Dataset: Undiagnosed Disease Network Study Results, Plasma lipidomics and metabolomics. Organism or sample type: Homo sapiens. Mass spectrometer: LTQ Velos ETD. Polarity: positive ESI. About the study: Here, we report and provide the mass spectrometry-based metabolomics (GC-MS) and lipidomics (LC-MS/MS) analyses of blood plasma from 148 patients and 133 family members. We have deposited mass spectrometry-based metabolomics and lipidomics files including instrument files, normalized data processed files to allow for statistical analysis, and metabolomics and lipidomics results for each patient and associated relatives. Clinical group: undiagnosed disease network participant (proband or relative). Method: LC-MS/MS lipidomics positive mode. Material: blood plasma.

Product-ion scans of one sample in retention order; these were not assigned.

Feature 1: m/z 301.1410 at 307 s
240.233 197
301.144 999

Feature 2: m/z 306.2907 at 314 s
120.025 138
122.057 90
125.103 115
138.019 95
148.807 41
154.090 79
164.212 91
168.958 285
183.044 112
183.932 48
185.124 201
191.097 73
204.072 132
213.203 211
216.064 75
221.029 361
224.752 45
227.095 38
233.875 233
236.295 55
243.824 439
247.222 456
252.776 115
264.216 179
264.888 65
278.262 131
288.246 999
289.192 610

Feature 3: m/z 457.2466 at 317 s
156.149 108
157.102 40
192.150 78
281.100 40
285.191 53
295.094 100
311.293 65
322.890 102
327.351 41
345.175 38
358.203 46
372.139 125
383.110 147
385.163 67
394.225 63
397.081 344
398.371 144
399.296 390
399.940 102
412.190 45
413.205 170
415.088 42
421.314 218
422.192 50
424.118 36
425.072 40
439.233 999
448.525 105

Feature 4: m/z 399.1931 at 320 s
102.058 11
199.020 135
255.144 27
269.180 11
299.169 992
339.052 27
341.133 20
343.144 999
343.822 10
353.137 12
357.203 11
380.747 15
381.398 83

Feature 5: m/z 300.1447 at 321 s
82.027 59
101.914 41
125.070 42
126.153 68
127.023 46
140.096 35
141.173 148
153.112 50
162.961 67
167.932 42
172.036 85
186.020 49
190.031 56
193.031 42
194.091 67
200.065 83
206.062 125
212.105 36
213.173 54
229.184 42
240.132 131
240.982 46
258.057 194
259.032 42
265.190 63
272.182 140
282.216 999
283.104 549

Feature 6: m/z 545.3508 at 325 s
132.088 109
345.085 134
357.367 101
359.077 113
377.328 195
379.150 102
383.248 128
385.929 190
401.205 125
410.086 142
415.058 164
451.527 202
457.288 171
459.974 268
471.212 117
472.176 108
474.239 236
478.390 229
481.227 111
485.156 855
486.118 282
487.321 514
499.389 162
501.074 136
502.210 105
509.256 164
526.746 521
527.410 999

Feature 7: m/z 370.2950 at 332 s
85.051 234
111.083 20
135.053 26
144.001 31
147.070 14
162.133 12
164.074 18
191.178 14
209.087 92
210.250 12
219.073 14
227.082 36
229.016 14
243.176 31
244.123 11
247.273 19
258.238 11
283.186 34
288.220 30
292.329 14
306.889 12
311.144 999
312.205 44
314.111 34
328.008 38
335.243 13
352.251 187
353.268 69

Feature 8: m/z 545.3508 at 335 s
286.951 81
311.272 66
329.106 107
345.332 90
357.142 75
361.228 145
377.233 130
387.104 100
415.160 76
433.195 239
436.303 166
444.654 388
445.350 233
447.162 156
449.276 107
454.254 63
459.534 110
471.456 103
481.432 99
485.150 601
486.107 194
487.323 302
489.051 88
496.075 71
509.091 104
526.691 275
527.381 999
528.459 65

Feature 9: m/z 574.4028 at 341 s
133.087 83
135.862 49
370.677 51
375.172 999
389.377 48
431.234 738
437.386 56
455.186 73
487.295 192
533.059 68

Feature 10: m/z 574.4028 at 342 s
279.348 30
291.273 37
387.474 36
402.020 35
403.316 39
414.479 36
431.172 463
443.444 30
455.202 38
458.459 29
459.331 52
469.117 52
473.292 32
487.245 999
489.119 132
492.885 33
501.259 30
514.240 88
515.351 104
516.292 91
519.493 54
538.503 41
539.323 102
555.744 198
556.462 441
557.464 134
565.240 50
566.001 33

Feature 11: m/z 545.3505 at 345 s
136.000 140
184.181 566
186.064 108
213.141 141
244.115 228
251.070 96
287.073 157
296.033 149
333.062 106
371.196 497
394.748 144
398.197 193
399.307 131
405.231 139
409.333 112
414.673 97
451.048 183
456.149 162
460.382 221
461.381 99
485.145 670
487.169 202
499.129 208
506.226 249
517.455 144
523.541 259
526.302 405
527.204 999

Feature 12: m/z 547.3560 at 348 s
221.035 28
245.228 25
267.276 27
285.149 34
295.808 48
361.255 33
375.176 26
387.227 26
397.328 32
402.270 35
437.135 36
449.300 45
455.155 71
459.279 62
462.903 33
475.308 80
485.313 24
486.715 31
487.361 129
488.393 110
489.373 61
501.488 25
503.040 49
513.376 30
528.559 79
529.364 444
530.288 999
538.441 512

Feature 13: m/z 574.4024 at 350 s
116.949 39
375.172 999
431.235 734
455.192 64
487.295 254
533.061 41

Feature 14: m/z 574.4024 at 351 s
133.060 29
375.108 22
385.280 40
388.304 23
402.372 25
431.195 322
442.331 24
455.138 77
459.449 30
467.685 23
474.215 22
487.164 999
488.459 52
502.462 20
514.170 42
515.231 40
516.289 35
517.257 24
520.433 22
538.590 20
539.509 19
542.189 34
545.433 20
551.319 29
555.432 92
556.275 308
557.328 91
564.972 27

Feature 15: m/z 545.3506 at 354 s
181.046 127
184.080 215
185.098 117
197.142 203
209.117 87
227.216 65
251.249 136
257.017 147
323.233 118
337.363 138
345.179 122
371.194 126
388.147 64
397.285 88
429.377 107
443.477 114
457.251 111
460.104 63
460.900 75
463.109 114
479.730 323
481.520 174
485.088 209
487.361 188
501.214 64
517.547 142
526.505 999
527.486 553

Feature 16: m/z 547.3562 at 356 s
176.100 22
231.056 21
307.287 22
317.248 33
358.755 23
364.261 34
384.370 28
397.193 48
407.292 25
408.268 26
432.401 21
448.939 58
459.384 26
469.331 25
474.257 29
475.356 52
484.241 41
485.774 28
487.139 194
488.169 45
489.159 37
503.053 38
511.374 33
528.450 42
529.449 392
530.299 999
538.310 379
538.946 140

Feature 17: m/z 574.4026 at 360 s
311.162 21
327.222 15
375.220 21
387.253 29
430.181 21
431.190 217
441.338 12
455.192 77
472.325 21
473.116 17
475.018 15
476.267 17
480.724 35
481.536 80
487.173 999
489.129 64
490.297 15
513.935 28
515.323 22
516.202 13
520.315 13
530.233 12
532.211 13
538.180 33
555.456 67
556.338 188
557.283 54
565.545 25

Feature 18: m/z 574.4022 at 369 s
133.086 60
166.098 22
181.956 25
278.771 25
319.107 43
375.172 999
376.151 36
407.264 27
431.235 733
465.050 24
487.297 181

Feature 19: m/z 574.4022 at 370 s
277.203 11
375.192 38
431.092 350
438.130 12
459.304 20
466.740 40
472.384 60
480.932 513
481.756 110
486.538 53
487.186 999
488.186 15
493.972 21
514.172 14
516.307 14
529.264 11
539.258 13
555.404 50
556.312 54
557.320 26
565.586 15

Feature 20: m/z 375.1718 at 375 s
263.047 452
319.110 999
375.172 629

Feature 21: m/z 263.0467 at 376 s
104.970 55
107.040 31
121.036 20
123.058 23
132.164 952
132.891 23
146.136 18
161.047 23
163.157 17
165.061 48
167.072 20
177.179 42
179.101 25
181.161 34
184.947 35
189.095 130
193.121 22
203.104 40
204.078 16
205.130 20
217.218 34
221.210 33
227.280 39
230.762 58
233.180 22
235.042 29
244.192 46
245.186 999

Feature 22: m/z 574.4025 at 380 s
133.087 93
200.881 51
211.205 46
223.991 50
233.247 59
341.872 48
375.171 999
381.769 63
389.970 68
431.234 696
452.692 55
487.298 202
545.339 76
551.187 48
551.219 51

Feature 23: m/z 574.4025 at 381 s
252.123 27
277.293 58
319.035 24
384.395 29
385.316 33
429.689 24
431.307 356
438.877 24
448.361 44
460.487 47
481.040 137
481.874 64
486.436 76
487.280 999
489.524 28
500.512 27
503.550 23
514.476 52
515.220 42
516.402 165
530.403 33
539.392 27
542.486 30
555.471 64
556.433 128
557.418 61
564.771 327
565.483 728

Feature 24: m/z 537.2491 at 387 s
281.020 47
294.181 197
295.309 212
312.205 903
313.275 349
331.210 54
339.219 175
340.338 317
354.157 60
391.315 61
405.153 67
425.303 85
436.458 117
437.200 165
443.327 47
448.676 52
476.383 76
477.190 178
479.068 999
483.283 51
495.184 64
501.299 164
504.081 123
518.424 291
519.330 865
520.217 310
527.987 312
528.791 142

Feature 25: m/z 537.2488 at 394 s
238.207 29
239.163 36
267.182 20
281.004 24
282.144 29
294.212 85
295.198 38
312.151 383
313.106 121
339.219 33
340.284 70
351.254 30
400.865 25
415.500 26
419.148 21
437.300 19
443.781 24
476.201 21
477.261 49
479.137 999
483.229 20
501.235 97
508.066 42
518.523 64
519.323 388
520.099 96
527.853 201
528.545 117

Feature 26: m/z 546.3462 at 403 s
184.015 308
184.999 94
185.999 20
526.503 35
527.300 999
528.262 519
529.254 31

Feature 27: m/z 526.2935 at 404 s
124.925 21
180.984 73
269.212 26
293.186 17
311.330 31
385.281 358
465.303 17
467.222 73
483.309 10
508.258 999
509.337 18
526.300 691

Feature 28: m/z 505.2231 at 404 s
125.000 137
163.015 208
164.018 63
444.258 223
445.262 999
446.267 151
468.387 45
486.400 93
505.221 154

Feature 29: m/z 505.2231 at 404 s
236.070 28
277.193 28
291.261 31
358.324 33
362.198 54
363.200 143
364.337 111
374.400 35
376.361 38
390.384 32
391.298 27
392.168 41
394.304 127
395.408 41
407.014 132
408.260 356
409.360 58
432.256 29
434.340 34
444.291 221
445.213 999
446.221 117
468.377 272
469.337 112
475.021 63
486.289 552
487.322 510
488.256 703

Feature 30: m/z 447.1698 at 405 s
113.025 15
147.056 48
159.010 48
165.055 19
176.986 86
187.045 19
189.106 18
192.985 27
195.120 14
205.042 21
215.091 158
216.135 60
223.003 202
223.973 52
241.033 74
242.028 16
258.988 408
260.063 43
271.187 27
272.222 36
279.070 238
280.136 87
335.049 460
336.106 170
391.060 999
392.092 385
429.272 32
430.305 31

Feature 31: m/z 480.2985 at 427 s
273.006 13
337.213 60
338.208 83
339.216 248
419.161 17
420.272 23
421.271 12
460.246 55
461.241 122
462.211 999
463.217 56

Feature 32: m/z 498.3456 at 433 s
104.145 18
124.983 18
184.013 999
185.049 397
186.053 239
439.339 12
478.337 35
479.341 460
480.309 927

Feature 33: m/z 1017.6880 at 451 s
104.107 161
125.000 31
184.074 999
185.077 25
258.111 12
478.330 50
496.341 269
497.344 37
504.346 14
522.356 66

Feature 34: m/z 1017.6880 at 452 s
478.274 174
496.272 999
497.224 14
504.335 120
510.268 82
520.342 12
522.256 960
536.278 58
625.348 332
679.351 67
958.530 21

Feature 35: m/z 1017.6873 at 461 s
104.107 565
105.110 13
125.000 26
184.074 999
185.077 24
258.111 30
313.274 14
339.290 13
478.330 91
479.333 11
496.341 488
497.344 66
504.346 93
505.349 11
522.356 477
523.359 68

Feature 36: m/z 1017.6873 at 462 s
478.231 147
496.245 921
504.215 161
510.240 61
522.238 999
536.246 64
599.314 253
624.722 18
625.359 256
958.501 21

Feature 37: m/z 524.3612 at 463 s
183.978 308
184.993 115
186.022 55
504.380 45
505.338 623
506.309 999

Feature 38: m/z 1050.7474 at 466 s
104.107 599
105.110 12
125.000 29
184.074 999
185.077 19
258.111 33
339.290 15
346.334 15
504.346 102
505.349 11
511.389 96
512.393 10
522.357 561
523.359 64
529.400 557
530.403 51

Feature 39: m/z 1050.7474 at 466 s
504.352 156
511.393 157
522.344 999
523.289 23
528.543 65
529.371 933
536.330 71
543.393 57
625.439 263
631.666 20
632.467 260
991.643 20
1032.787 10

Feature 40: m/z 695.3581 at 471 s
196.997 320
239.090 173
271.087 144
379.965 209
438.331 514
459.261 201
473.018 119
506.490 176
523.448 281
531.141 187
549.159 137
554.864 155
585.575 259
591.333 381
592.230 334
621.357 198
634.412 146
636.590 563
637.418 133
638.578 144
649.181 191
652.850 110
656.783 820
664.942 202
677.622 850
678.486 116
686.373 999
687.280 148

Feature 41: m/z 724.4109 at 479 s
220.047 26
253.134 23
357.141 21
372.319 22
425.294 21
522.327 83
523.287 70
524.402 58
561.265 21
603.353 22
621.145 46
637.182 999
638.314 27
639.480 21
661.440 21
664.447 44
666.499 36
679.665 38
689.408 24
690.498 29
692.458 30
694.042 24
705.808 95
706.543 254
707.374 218
708.225 23
715.942 26
724.411 123

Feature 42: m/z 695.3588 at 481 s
301.291 146
339.309 114
387.109 183
395.193 148
412.195 123
489.260 245
505.195 154
506.375 147
570.287 182
575.284 133
583.485 174
587.156 122
593.377 107
607.402 112
610.236 306
616.364 128
621.360 210
632.218 270
635.396 153
637.386 194
650.445 120
652.545 151
656.625 334
661.331 167
667.123 113
676.754 355
677.750 999
678.416 489

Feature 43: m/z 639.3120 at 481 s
337.023 29
338.027 30
339.030 17
393.087 47
394.090 75
395.092 66
470.122 17
471.122 29
525.181 18
526.185 137
527.187 308
582.246 205
583.249 999
639.313 146

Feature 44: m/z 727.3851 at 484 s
102.006 23
173.920 29
181.028 25
231.203 24
248.991 25
313.120 46
364.150 23
369.182 362
431.321 27
469.098 42
485.342 27
557.209 200
578.298 30
613.269 767
648.096 24
669.332 999

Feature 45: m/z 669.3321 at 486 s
175.016 11
181.026 165
189.031 29
227.047 28
231.079 13
239.047 12
241.063 12
245.094 77
257.058 13
283.110 111
295.110 14
297.126 14
313.120 282
327.136 13
339.173 33
353.188 28
369.183 987
383.199 34
501.144 37
557.208 542
613.270 999
669.332 494

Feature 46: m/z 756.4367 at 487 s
181.026 36
245.094 20
283.110 35
313.120 92
339.172 14
353.186 12
369.183 509
370.186 20
383.198 15
557.207 276
558.211 10
613.269 957
614.275 67
669.332 999
670.337 82

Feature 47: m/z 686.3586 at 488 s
104.107 624
169.202 614
252.184 599
255.231 999
328.932 550
385.222 575
420.119 562
494.918 545
542.806 573
545.355 585

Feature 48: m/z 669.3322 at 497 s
175.016 10
181.026 164
189.031 27
227.047 30
241.063 12
245.094 75
257.057 15
283.110 120
295.110 13
297.125 14
313.120 278
327.135 16
339.172 30
353.188 29
369.183 999
383.198 31
501.144 38
557.207 536
613.270 987
669.332 481

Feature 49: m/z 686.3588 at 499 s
129.095 451
150.005 449
177.111 575
255.232 999
349.279 453
492.673 421
571.404 775
581.048 530
596.493 731

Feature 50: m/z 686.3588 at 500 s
357.225 37
395.214 58
408.173 49
413.277 45
420.328 35
430.102 36
431.208 98
459.225 94
473.114 63
483.322 37
499.436 37
504.382 53
516.276 36
566.253 94
569.414 39
571.408 207
583.211 50
584.292 52
601.022 93
610.296 92
628.343 201
634.926 50
650.451 44
651.401 74
664.511 38
667.692 55
668.529 414
669.303 999

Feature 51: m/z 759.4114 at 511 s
184.073 44
189.031 31
235.936 11
235.967 10
241.063 108
245.094 174
283.006 11
297.124 17
301.158 25
344.353 11
345.144 21
371.199 30
401.209 999
610.149 10
701.358 120
